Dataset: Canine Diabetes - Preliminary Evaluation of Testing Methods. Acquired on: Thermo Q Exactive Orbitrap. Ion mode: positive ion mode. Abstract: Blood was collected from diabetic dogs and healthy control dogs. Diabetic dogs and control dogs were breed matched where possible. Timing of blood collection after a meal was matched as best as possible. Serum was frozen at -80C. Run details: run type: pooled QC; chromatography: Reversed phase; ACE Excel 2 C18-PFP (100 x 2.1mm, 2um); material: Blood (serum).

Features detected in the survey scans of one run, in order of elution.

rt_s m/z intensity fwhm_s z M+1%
201 272.0529 1.1e5 5 - -
204 142.9617 1.2e5 7 - -
211 142.9617 1.2e5 9 - -
214 142.9612 9.6e4 2 1 17
218 88.0757 1.6e5 154 - -
220 164.9478 2.4e5 201 - -
223 93.0153 1.1e5 213 - -
227 130.0335 9.1e4 5 1 15
227 106.9919 2.4e5 205 - -
227 166.0472 2.0e5 5 - -
227 142.9618 1.1e5 14 - -
233 142.9615 1.1e5 5 - -
235 142.9619 1.1e5 8 - -
243 142.9614 1.1e5 4 - -
244 142.9615 1.1e5 2 - -
247 142.9618 1.1e5 8 - -
253 173.0781 3.7e5 6 1 8
253 151.0962 1.4e5 6 1 9
254 216.0660 1.3e5 6 - -
255 142.9616 1.0e5 2 1 15
257 142.9615 1.0e5 2 - -
260 142.9618 1.1e5 5 - -
264 142.9617 1.1e5 3 - -
265 142.9615 1.2e5 4 - -
266 163.9647 9.2e4 209 - -
271 142.9618 1.2e5 9 - -
271 187.9638 1.1e5 206 - -
274 86.9927 1.2e5 204 - -
274 153.9555 1.1e5 190 - -
275 134.9577 9.1e4 186 - -
278 142.9615 1.2e5 3 - -
278 152.9972 2.4e5 202 - -
282 142.9616 1.0e5 5 - -
282 99.0033 3.8e5 205 - -
283 176.9803 1.4e5 206 - -
287 97.0076 1.8e5 202 - -
287 98.9842 3.3e5 379 - -
287 142.9615 1.1e5 4 - -
289 142.9616 9.9e4 2 - -
292 106.9631 9.2e4 200 - -
